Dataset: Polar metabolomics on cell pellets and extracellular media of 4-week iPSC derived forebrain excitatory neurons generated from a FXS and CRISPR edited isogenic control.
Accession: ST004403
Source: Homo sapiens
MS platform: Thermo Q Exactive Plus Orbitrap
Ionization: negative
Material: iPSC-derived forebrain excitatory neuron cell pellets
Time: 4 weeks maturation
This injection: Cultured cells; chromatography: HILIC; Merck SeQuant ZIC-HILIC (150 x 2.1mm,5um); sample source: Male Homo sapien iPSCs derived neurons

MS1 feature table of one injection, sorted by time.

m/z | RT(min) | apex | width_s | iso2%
699.497 | 2.04 | 1.8e5 | 23 | -
818.557 | 2.06 | 1.1e6 | 20 | -
283.155 | 2.06 | 8.6e5 | 10 | -
195.139 | 2.06 | 6.5e5 | 14 | -
385.166 | 2.06 | 5.3e5 | 11 | -
385.179 | 2.06 | 4.6e5 | 10 | -
251.166 | 2.06 | 4.5e5 | 11 | -
645.451 | 2.06 | 4.4e5 | 20 | -
791.528 | 2.06 | 3.2e5 | 16 | -
564.537 | 2.06 | 2.7e5 | 16 | -
241.144 | 2.06 | 2.6e5 | 24 | -
844.572 | 2.06 | 2.5e5 | 21 | -
716.525 | 2.06 | 2.4e5 | 23 | -
380.154 | 2.06 | 2.3e5 | 7 | -
295.155 | 2.06 | 2.3e5 | 14 | -
257.212 | 2.06 | 2.3e5 | 12 | -
870.588 | 2.06 | 2.2e5 | 17 | -
752.560 | 2.06 | 2.2e5 | 26 | -
239.165 | 2.06 | 2.2e5 | 9 | -
285.134 | 2.06 | 1.9e5 | 14 | -
398.165 | 2.06 | 1.9e5 | 10 | -
714.510 | 2.06 | 1.7e5 | 13 | -
281.140 | 2.07 | 3.5e5 | 12 | -
313.166 | 2.07 | 2.5e5 | 21 | -
674.486 | 2.07 | 2.3e5 | 24 | -
255.160 | 2.07 | 1.9e5 | 13 | -
275.165 | 2.07 | 1.8e5 | 9 | -
207.139 | 2.09 | 1.1e6 | 14 | -
265.108 | 2.09 | 8.3e5 | 10 | -
197.154 | 2.09 | 6.8e5 | 14 | -
223.134 | 2.09 | 5.1e5 | 16 | -
528.274 | 2.09 | 5.1e5 | 10 | -
236.142 | 2.09 | 4.5e5 | 10 | -
183.138 | 2.09 | 3.6e5 | 18 | -
556.305 | 2.09 | 3.2e5 | 11 | -
285.207 | 2.09 | 2.9e5 | 12 | -
167.143 | 2.09 | 2.8e5 | 8 | -
672.471 | 2.09 | 2.4e5 | 20 | -
315.255 | 2.09 | 2.0e5 | 12 | -
78.958 | 2.09 | 1.9e5 | 7 | -
221.154 | 2.09 | 5.2e5 | 16 | -
251.129 | 2.09 | 3.9e5 | 13 | -
255.124 | 2.09 | 2.2e5 | 20 | -
646.454 | 2.09 | 1.9e5 | 23 | -
401.161 | 2.11 | 8.8e5 | 10 | -
134.046 | 2.11 | 5.4e5 | 35 | -
937.268 | 2.11 | 4.2e5 | 7 | -
847.592 | 2.11 | 2.7e5 | 21 | -
227.165 | 2.11 | 2.1e5 | 13 | -
263.129 | 2.11 | 2.1e5 | 10 | -
174.980 | 2.11 | 1.9e5 | 6 | -
161.060 | 2.13 | 1.0e6 | 20 | -
236.078 | 2.13 | 5.3e5 | 10 | -
188.111 | 2.13 | 4.2e5 | 10 | -
267.161 | 2.14 | 4.9e5 | 12 | -
225.149 | 2.14 | 4.5e5 | 14 | -
417.156 | 2.16 | 1.0e6 | 12 | -
199.133 | 2.16 | 5.3e5 | 23 | -
219.103 | 2.16 | 4.9e5 | 13 | -
209.094 | 2.16 | 4.8e5 | 8 | -
257.140 | 2.16 | 1.9e5 | 26 | -
237.113 | 2.16 | 6.5e5 | 10 | -
235.134 | 2.16 | 4.8e5 | 13 | -
292.123 | 2.16 | 4.3e5 | 17 | -
468.157 | 2.16 | 2.1e5 | 7 | -
221.082 | 2.18 | 5.7e5 | 10 | -
227.092 | 2.18 | 4.8e5 | 17 | -
763.563 | 2.18 | 3.3e5 | 20 | -
273.135 | 2.18 | 2.6e5 | 23 | -
700.530 | 2.18 | 1.9e5 | 23 | -
287.223 | 2.18 | 1.8e5 | 14 | -
155.107 | 2.21 | 9.3e5 | 16 | -
213.149 | 2.21 | 5.1e5 | 14 | -
169.123 | 2.21 | 3.4e5 | 18 | -
229.144 | 2.21 | 2.3e5 | 17 | -
584.358 | 2.21 | 2.1e5 | 11 | -
582.342 | 2.21 | 1.9e5 | 11 | -
155.070 | 2.23 | 5.9e5 | 20 | -
124.039 | 2.23 | 1.8e5 | 8 | -
206.068 | 2.23 | 1.8e5 | 6 | -
108.044 | 2.23 | 1.8e5 | 6 | -
616.472 | 2.23 | 1.8e5 | 21 | -
193.086 | 2.25 | 6.4e5 | 18 | -
321.005 | 2.25 | 5.2e5 | 10 | -
323.002 | 2.25 | 3.5e5 | 10 | -
99.044 | 2.25 | 3.2e5 | 27 | -
227.129 | 2.25 | 2.5e5 | 23 | -
165.091 | 2.25 | 2.5e5 | 10 | -
323.150 | 2.25 | 1.9e5 | 9 | -
215.165 | 2.25 | 1.8e5 | 16 | -
556.326 | 2.26 | 5.3e5 | 10 | -
409.236 | 2.26 | 2.0e5 | 13 | -
119.049 | 2.28 | 6.7e5 | 13 | -
121.028 | 2.28 | 3.1e5 | 4 | -
113.060 | 2.28 | 3.0e5 | 33 | -
141.091 | 2.28 | 2.9e5 | 26 | -
234.113 | 2.28 | 4.6e5 | 9 | -
147.084 | 2.30 | 3.4e5 | 17 | -
215.129 | 2.30 | 1.8e5 | 18 | -
102.055 | 2.32 | 2.2e5 | 28 | -
267.124 | 2.33 | 2.5e5 | 14 | -
159.084 | 2.35 | 3.9e5 | 14 | -
185.118 | 2.35 | 3.8e5 | 16 | -
243.124 | 2.35 | 2.4e5 | 13 | -
341.281 | 2.35 | 2.2e5 | 7 | -
391.286 | 2.35 | 2.1e5 | 9 | -
415.140 | 2.35 | 4.0e5 | 7 | -
307.134 | 2.35 | 3.3e5 | 6 | -
301.121 | 2.37 | 8.4e5 | 8 | -
115.014 | 2.37 | 6.0e5 | 13 | -
153.030 | 2.37 | 4.1e5 | 13 | -
201.113 | 2.37 | 3.9e5 | 16 | -
100.003 | 2.37 | 3.6e5 | 13 | -
229.108 | 2.37 | 3.4e5 | 9 | -
220.084 | 2.37 | 3.1e5 | 10 | -
173.118 | 2.37 | 2.9e5 | 11 | -
168.041 | 2.37 | 2.7e5 | 7 | -
192.088 | 2.37 | 2.5e5 | 7 | -
106.043 | 2.37 | 2.4e5 | 6 | -
122.054 | 2.37 | 2.4e5 | 7 | -
84.019 | 2.37 | 2.4e5 | 13 | -
151.070 | 2.37 | 2.2e5 | 13 | -
160.087 | 2.37 | 2.2e5 | 7 | -
85.003 | 2.37 | 2.1e5 | 13 | -
189.089 | 2.37 | 2.0e5 | 6 | -
168.077 | 2.37 | 1.8e5 | 9 | -
163.076 | 2.39 | 9.3e5 | 18 | -
100.998 | 2.39 | 8.0e5 | 9 | -
215.093 | 2.39 | 6.6e5 | 11 | -
187.097 | 2.39 | 5.6e5 | 17 | -
127.075 | 2.39 | 4.5e5 | 14 | -
199.098 | 2.39 | 4.1e5 | 13 | -
195.067 | 2.39 | 3.1e5 | 18 | -
241.108 | 2.39 | 2.8e5 | 18 | -
215.105 | 2.39 | 2.6e5 | 14 | -
217.109 | 2.39 | 2.3e5 | 11 | -
169.086 | 2.39 | 2.1e5 | 23 | -
206.068 | 2.39 | 2.1e5 | 6 | -
183.102 | 2.39 | 2.1e5 | 18 | -
139.014 | 2.39 | 2.0e5 | 7 | -
174.030 | 2.39 | 1.9e5 | 6 | -
261.600 | 2.39 | 1.9e5 | 3 | -
211.098 | 2.39 | 1.8e5 | 10 | -
153.091 | 2.39 | 1.8e5 | 18 | -
225.113 | 2.39 | 1.7e5 | 24 | -
237.124 | 2.40 | 9.2e5 | 10 | -
285.127 | 2.40 | 8.2e5 | 5 | -
554.219 | 2.40 | 6.0e5 | 5 | -
486.140 | 2.40 | 4.2e5 | 6 | -
586.245 | 2.40 | 3.2e5 | 4 | -
315.182 | 2.40 | 2.8e5 | 5 | -
447.130 | 2.40 | 2.8e5 | 7 | -
522.192 | 2.40 | 2.7e5 | 6 | -
171.102 | 2.42 | 1.0e6 | 11 | -
120.900 | 2.42 | 9.6e5 | 19 | -
542.219 | 2.42 | 8.3e5 | 5 | -
149.060 | 2.42 | 8.0e5 | 13 | -
236.093 | 2.42 | 7.3e5 | 6 | -
157.086 | 2.42 | 5.9e5 | 16 | -
202.108 | 2.42 | 5.8e5 | 9 | -
163.039 | 2.42 | 5.7e5 | 14 | -
121.028 | 2.42 | 4.1e5 | 11 | -
151.039 | 2.42 | 4.0e5 | 33 | -
185.027 | 2.42 | 3.8e5 | 11 | -
164.890 | 2.42 | 3.6e5 | 9 | -
207.012 | 2.42 | 2.7e5 | 11 | -
145.086 | 2.42 | 2.5e5 | 9 | -
259.119 | 2.42 | 2.4e5 | 9 | -
261.135 | 2.42 | 2.3e5 | 4 | -
181.086 | 2.42 | 2.1e5 | 13 | -
572.229 | 2.42 | 1.9e5 | 7 | -
162.893 | 2.44 | 1.1e6 | 20 | -
160.896 | 2.44 | 1.1e6 | 20 | -
171.011 | 2.44 | 9.4e5 | 23 | -
134.006 | 2.44 | 7.1e5 | 17 | -
119.049 | 2.44 | 5.3e5 | 7 | -
299.114 | 2.44 | 5.3e5 | 17 | -
180.033 | 2.44 | 4.4e5 | 23 | -
420.070 | 2.44 | 4.3e5 | 9 | -
151.075 | 2.44 | 3.4e5 | 21 | -
179.071 | 2.44 | 1.8e5 | 14 | -
204.052 | 2.47 | 2.7e5 | 11 | -
164.082 | 2.49 | 8.1e5 | 23 | -
135.039 | 2.49 | 6.1e5 | 26 | -
232.084 | 2.49 | 5.1e5 | 4 | -
174.041 | 2.49 | 3.8e5 | 13 | -
143.070 | 2.49 | 3.6e5 | 73 | -
182.056 | 2.49 | 3.6e5 | 33 | -
214.109 | 2.49 | 3.2e5 | 18 | -
124.014 | 2.49 | 3.2e5 | 18 | -
231.088 | 2.49 | 3.2e5 | 10 | -
222.078 | 2.49 | 3.1e5 | 5 | -
146.024 | 2.49 | 3.0e5 | 17 | -
188.046 | 2.49 | 2.7e5 | 6 | -
256.084 | 2.49 | 2.7e5 | 4 | -
163.051 | 2.49 | 2.5e5 | 9 | -
199.081 | 2.49 | 2.5e5 | 7 | -
233.104 | 2.49 | 2.1e5 | 9 | -
97.028 | 2.49 | 2.0e5 | 24 | -
247.095 | 2.49 | 2.0e5 | 4 | -
335.091 | 2.49 | 1.9e5 | 10 | -
71.012 | 2.49 | 1.9e5 | 13 | -
233.068 | 2.49 | 1.9e5 | 4 | -
245.104 | 2.49 | 1.8e5 | 10 | -
260.079 | 2.49 | 1.7e5 | 4 | -
111.044 | 2.49 | 1.7e5 | 13 | -
121.028 | 2.51 | 5.7e5 | 7 | -
218.068 | 2.56 | 6.6e5 | 63 | -
255.100 | 2.56 | 6.6e5 | 13 | -
226.073 | 2.56 | 6.5e5 | 13 | -
240.089 | 2.56 | 5.4e5 | 13 | -
231.100 | 2.56 | 3.8e5 | 3 | -
167.057 | 2.56 | 3.6e5 | 10 | -
249.090 | 2.56 | 3.5e5 | 4 | -
282.111 | 2.56 | 3.5e5 | 13 | -
234.100 | 2.56 | 3.5e5 | 3 | -
258.100 | 2.56 | 3.3e5 | 10 | -
239.069 | 2.56 | 3.2e5 | 3 | -
207.052 | 2.56 | 3.2e5 | 4 | -
148.070 | 2.56 | 2.8e5 | 27 | -
168.077 | 2.56 | 2.8e5 | 44 | -
186.067 | 2.56 | 2.7e5 | 14 | -
123.044 | 2.56 | 2.6e5 | 26 | -
198.042 | 2.56 | 2.3e5 | 13 | -
156.031 | 2.56 | 2.2e5 | 9 | -
228.052 | 2.56 | 2.2e5 | 4 | -
143.082 | 2.56 | 1.8e5 | 6 | -
235.083 | 2.56 | 1.7e5 | 9 | -
149.054 | 2.58 | 4.8e5 | 67 | -
123.030 | 2.58 | 4.6e5 | 40 | -
84.019 | 2.58 | 3.7e5 | 41 | -
149.071 | 2.58 | 3.6e5 | 64 | -
72.992 | 2.58 | 3.2e5 | 6 | -
129.029 | 2.58 | 2.8e5 | 6 | -
96.032 | 2.58 | 2.7e5 | 10 | -
127.014 | 2.58 | 2.6e5 | 21 | -
169.097 | 2.58 | 2.5e5 | 24 | -
126.066 | 2.58 | 2.5e5 | 10 | -
93.027 | 2.58 | 2.5e5 | 10 | -
85.039 | 2.58 | 2.4e5 | 16 | -
112.003 | 2.58 | 2.3e5 | 13 | -
126.055 | 2.58 | 1.9e5 | 7 | -
178.081 | 2.58 | 1.9e5 | 9 | -
164.890 | 2.61 | 3.1e5 | 7 | -
164.071 | 2.61 | 2.2e5 | 26 | -
73.028 | 2.66 | 2.6e5 | 107 | -
97.065 | 2.66 | 2.2e5 | 21 | -
192.041 | 2.66 | 1.8e5 | 9 | -
204.089 | 2.68 | 1.1e6 | 61 | -
107.049 | 2.68 | 5.4e5 | 24 | -
134.046 | 2.68 | 4.9e5 | 11 | -
106.036 | 2.68 | 4.1e5 | 16 | -
220.084 | 2.68 | 3.9e5 | 7 | -
215.057 | 2.68 | 3.0e5 | 63 | -
175.025 | 2.68 | 3.0e5 | 14 | -
198.042 | 2.68 | 2.9e5 | 7 | -
188.065 | 2.68 | 2.6e5 | 6 | -
215.105 | 2.68 | 2.5e5 | 11 | -
160.087 | 2.68 | 2.4e5 | 10 | -
190.081 | 2.68 | 2.1e5 | 23 | -
284.127 | 2.68 | 1.8e5 | 6 | -
305.127 | 2.68 | 1.7e5 | 19 | -
201.041 | 2.70 | 2.1e5 | 11 | -
113.060 | 2.70 | 2.0e5 | 9 | -
163.069 | 2.73 | 2.7e5 | 47 | -
134.059 | 2.73 | 2.3e5 | 11 | -
190.054 | 2.75 | 4.8e5 | 47 | -
131.070 | 2.75 | 2.9e5 | 29 | -
91.021 | 2.77 | 5.4e5 | 37 | -
209.068 | 2.77 | 1.9e5 | 10 | -
115.039 | 2.80 | 5.5e5 | 44 | -
174.041 | 2.82 | 3.9e5 | 47 | -
178.073 | 2.82 | 3.2e5 | 44 | -
250.085 | 2.82 | 2.6e5 | 4 | -
72.008 | 2.82 | 2.5e5 | 37 | -
167.045 | 2.82 | 2.3e5 | 20 | -
217.109 | 2.82 | 2.3e5 | 16 | -
211.062 | 2.82 | 2.0e5 | 7 | -
113.023 | 2.82 | 1.7e5 | 10 | -
126.055 | 2.82 | 1.7e5 | 11 | -
96.032 | 2.85 | 2.3e5 | 10 | -
165.066 | 2.85 | 2.0e5 | 33 | -
194.104 | 2.87 | 3.5e5 | 30 | -
83.032 | 2.87 | 2.3e5 | 7 | -
102.063 | 2.89 | 4.7e5 | 41 | -
98.948 | 2.94 | 5.7e5 | 10 | -
215.068 | 2.94 | 3.4e5 | 67 | -
198.042 | 2.94 | 2.4e5 | 29 | -
125.054 | 2.94 | 2.1e5 | 10 | -
99.044 | 2.94 | 1.8e5 | 9 | -
220.084 | 2.96 | 3.6e5 | 7 | -
194.056 | 2.96 | 2.8e5 | 41 | -
199.081 | 2.96 | 2.6e5 | 26 | -
137.058 | 2.96 | 2.3e5 | 10 | -
271.132 | 2.96 | 2.2e5 | 7 | -
113.060 | 2.99 | 2.0e5 | 11 | -
97.065 | 2.99 | 1.9e5 | 6 | -
137.046 | 3.01 | 7.1e5 | 61 | -
230.068 | 3.01 | 5.3e5 | 19 | -
257.116 | 3.01 | 4.8e5 | 15 | -
197.058 | 3.01 | 4.0e5 | 46 | -
144.043 | 3.01 | 3.4e5 | 23 | -
259.095 | 3.01 | 3.3e5 | 3 | -
72.992 | 3.01 | 3.3e5 | 37 | -
179.093 | 3.01 | 3.1e5 | 29 | -
175.025 | 3.01 | 3.0e5 | 27 | -
276.100 | 3.01 | 2.8e5 | 4 | -
148.014 | 3.01 | 2.7e5 | 14 | -
84.044 | 3.01 | 2.5e5 | 43 | -
133.014 | 3.01 | 2.1e5 | 13 | -
228.053 | 3.01 | 2.0e5 | 3 | -
211.082 | 3.01 | 1.8e5 | 7 | -
261.111 | 3.01 | 1.7e5 | 4 | -
115.014 | 3.04 | 8.9e5 | 41 | -
222.099 | 3.04 | 5.5e5 | 26 | -
85.003 | 3.04 | 4.7e5 | 34 | -
124.014 | 3.04 | 4.4e5 | 39 | -
121.003 | 3.04 | 3.5e5 | 71 | -
139.061 | 3.04 | 3.1e5 | 16 | -
77.013 | 3.04 | 2.9e5 | 6 | -
204.052 | 3.04 | 2.8e5 | 31 | -
96.019 | 3.04 | 2.7e5 | 10 | -
106.016 | 3.04 | 2.7e5 | 16 | -
181.072 | 3.04 | 2.7e5 | 19 | -
188.046 | 3.04 | 2.6e5 | 41 | -
112.003 | 3.04 | 2.5e5 | 14 | -
85.039 | 3.04 | 2.5e5 | 26 | -
174.086 | 3.04 | 2.3e5 | 39 | -
214.092 | 3.04 | 2.1e5 | 10 | -
156.031 | 3.04 | 2.1e5 | 6 | -
109.051 | 3.04 | 2.0e5 | 6 | -
108.027 | 3.04 | 1.9e5 | 7 | -
154.025 | 3.04 | 1.9e5 | 13 | -
211.073 | 3.08 | 7.8e5 | 76 | -
135.011 | 3.08 | 7.3e5 | 26 | -
176.065 | 3.08 | 3.1e5 | 23 | -
215.105 | 3.08 | 2.8e5 | 20 | -
216.052 | 3.08 | 2.8e5 | 56 | -
134.059 | 3.08 | 2.4e5 | 23 | -
171.030 | 3.08 | 2.4e5 | 40 | -
208.062 | 3.08 | 2.2e5 | 37 | -
131.009 | 3.08 | 2.1e5 | 7 | -
106.030 | 3.08 | 2.0e5 | 10 | -
141.020 | 3.11 | 4.0e5 | 57 | -
122.032 | 3.13 | 9.9e5 | 29 | -
354.053 | 3.14 | 2.8e5 | 21 | -
145.015 | 3.16 | 2.5e5 | 36 | -
205.109 | 3.16 | 1.9e5 | 17 | -
171.102 | 3.16 | 1.8e5 | 11 | -
137.058 | 3.16 | 1.8e5 | 6 | -
78.985 | 3.18 | 5.8e5 | 21 | -
125.054 | 3.18 | 1.8e5 | 7 | -
130.929 | 3.20 | 3.7e5 | 17 | -
82.945 | 3.23 | 5.9e5 | 19 | -
84.942 | 3.23 | 4.0e5 | 17 | -
176.038 | 3.23 | 2.1e5 | 23 | -
99.044 | 3.23 | 2.0e5 | 11 | -
173.065 | 3.25 | 1.9e5 | 23 | -
224.094 | 3.32 | 5.7e5 | 3 | -
246.100 | 3.32 | 4.1e5 | 3 | -
278.116 | 3.32 | 3.4e5 | 3 | -
220.084 | 3.32 | 3.2e5 | 3 | -
174.049 | 3.32 | 2.3e5 | 20 | -
144.066 | 3.32 | 1.9e5 | 11 | -
233.068 | 3.32 | 1.9e5 | 3 | -
238.110 | 3.32 | 1.9e5 | 4 | -
115.014 | 3.35 | 9.5e5 | 16 | -
97.003 | 3.35 | 7.7e5 | 16 | -
109.003 | 3.35 | 6.7e5 | 16 | -
115.050 | 3.35 | 6.4e5 | 121 | -
85.003 | 3.35 | 5.0e5 | 4 | -
116.034 | 3.35 | 4.9e5 | 24 | -
93.045 | 3.35 | 4.6e5 | 21 | -
132.029 | 3.35 | 3.9e5 | 11 | -
72.008 | 3.35 | 3.3e5 | 11 | -
93.027 | 3.35 | 2.7e5 | 7 | -
112.998 | 3.35 | 2.3e5 | 7 | -
106.016 | 3.35 | 2.3e5 | 14 | -
129.030 | 3.35 | 2.3e5 | 13 | -
122.054 | 3.35 | 2.0e5 | 13 | -
126.066 | 3.35 | 1.9e5 | 17 | -
125.054 | 3.35 | 1.8e5 | 14 | -
154.025 | 3.35 | 1.8e5 | 11 | -
151.025 | 3.35 | 1.7e5 | 7 | -
93.019 | 3.35 | 1.7e5 | 10 | -
117.055 | 3.37 | 3.1e5 | 39 | -
120.043 | 3.42 | 1.7e5 | 10 | -
229.084 | 3.44 | 5.7e5 | 16 | -
244.084 | 3.44 | 4.5e5 | 9 | -
106.036 | 3.44 | 3.8e5 | 11 | -
205.109 | 3.44 | 2.6e5 | 11 | -
110.071 | 3.44 | 2.5e5 | 70 | -
147.075 | 3.44 | 2.4e5 | 16 | -
164.071 | 3.44 | 2.2e5 | 50 | -
127.014 | 3.44 | 2.2e5 | 9 | -
96.032 | 3.44 | 2.0e5 | 9 | -
308.127 | 3.44 | 2.0e5 | 24 | -
185.070 | 3.44 | 1.8e5 | 6 | -
106.044 | 3.46 | 3.7e5 | 9 | -
99.008 | 3.46 | 3.6e5 | 40 | -
